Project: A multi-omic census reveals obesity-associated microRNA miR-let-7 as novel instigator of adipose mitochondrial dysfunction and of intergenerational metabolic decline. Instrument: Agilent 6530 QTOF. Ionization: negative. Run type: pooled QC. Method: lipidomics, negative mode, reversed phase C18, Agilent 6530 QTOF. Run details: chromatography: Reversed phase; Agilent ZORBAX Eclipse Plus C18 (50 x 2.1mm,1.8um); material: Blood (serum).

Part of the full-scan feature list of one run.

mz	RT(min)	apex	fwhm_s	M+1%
340.124	1.91	1.9e3	38	-
345.072	1.91	1.3e3	8	-
305.218	1.91	1.2e3	4	-
461.293	1.93	1.5e3	7	-
511.362	1.93	1.5e3	7	44
462.369	1.93	1.1e3	6	-
437.289	1.94	2.8e3	6	28
497.293	1.94	1.2e3	14	-
301.003	1.95	1.7e3	9	-
422.140	1.95	1.6e3	6	-
218.933	1.96	2.3e3	11	-
300.010	1.96	1.5e3	5	-
209.005	1.96	1.3e3	19	-
500.174	1.96	1.2e3	24	-
422.137	1.97	1.7e3	11	-
482.152	1.97	1.1e3	51	-
401.134	1.98	1.9e3	64	33
449.152	1.99	1.2e3	8	-
644.317	1.99	1.1e3	6	-
726.317	1.99	1.1e3	5	-
225.002	1.99	2.7e3	5	-
239.200	2.01	2.0e3	17	-
233.027	2.03	1.8e3	14	-
421.259	2.03	1.3e3	7	-
219.002	2.04	1.4e3	10	-
292.030	2.04	1.3e3	8	-
311.167	2.05	1.1e3	11	-
138.021	2.06	1.1e3	4	-
217.122	2.07	2.4e3	14	-
134.865	2.07	1.6e3	35	-
91.022	2.07	1.1e3	6	-
397.224	2.08	1.4e3	4	-
253.032	2.08	1.4e3	9	-
454.118	2.08	1.3e3	24	-
179.057	2.08	1.5e3	4	-
543.301	2.09	1.6e3	6	-
385.189	2.10	2.0e3	6	-
549.196	2.11	1.4e3	7	-
339.214	2.11	1.3e3	4	-
253.134	2.11	1.1e3	4	-
363.175	2.12	2.1e3	7	-
467.193	2.12	2.1e3	7	-
555.213	2.12	1.7e3	6	37
422.144	2.12	1.7e3	20	-
631.199	2.12	1.6e3	7	30
325.182	2.12	1.6e3	6	-
599.359	2.12	1.5e3	9	-
337.221	2.12	1.4e3	2	-
234.976	2.13	1.7e3	53	-
300.007	2.13	1.4e3	4	-
456.995	2.14	2.0e3	85	-
312.179	2.14	1.6e3	8	-
475.216	2.14	1.5e3	4	-
292.027	2.14	1.2e3	5	-
187.097	2.14	1.1e3	10	-
384.310	2.15	2.8e3	8	31
374.993	2.15	2.4e3	67	-
358.997	2.15	1.4e3	23	-
118.969	2.15	1.1e3	13	-
221.012	2.16	1.5e3	8	-
449.160	2.16	1.1e3	15	-
384.312	2.17	2.6e3	6	34
311.165	2.18	1.5e3	5	-
225.002	2.18	2.4e3	4	-
101.003	2.18	2.1e3	17	-
301.005	2.19	1.2e3	8	-
233.027	2.20	1.8e3	17	-
155.001	2.20	1.7e3	14	-
538.998	2.20	1.6e3	34	-
197.052	2.20	1.4e3	6	-
373.012	2.21	1.5e3	25	-
621.000	2.22	1.4e3	33	-
202.031	2.22	1.2e3	11	-
174.001	2.23	2.7e3	52	-
158.937	2.23	1.9e3	32	-
415.311	2.23	1.5e3	3	-
299.258	2.23	2.2e3	9	-
218.935	2.23	1.5e3	5	-
234.974	2.24	1.2e3	6	-
703.003	2.25	1.2e3	30	-
377.091	2.25	1.1e3	23	-
269.245	2.25	1.1e3	13	-
340.125	2.26	1.6e3	8	-
218.931	2.27	1.6e3	8	-
545.014	2.28	2.6e3	54	-
138.020	2.28	1.5e3	21	-
413.193	2.28	1.2e3	6	-
362.193	2.28	1.2e3	7	-
197.963	2.29	2.6e3	50	-
195.081	2.29	1.5e3	6	-
523.228	2.30	1.7e3	7	-
435.201	2.30	1.3e3	12	-
337.220	2.30	1.3e3	5	-
225.004	2.33	2.0e3	4	-
454.118	2.33	1.5e3	16	-
256.236	2.34	2.4e3	86	-
292.029	2.34	1.3e3	15	-
209.004	2.34	1.1e3	15	-
197.049	2.35	1.6e3	22	-
96.968	2.35	1.1e3	80	-
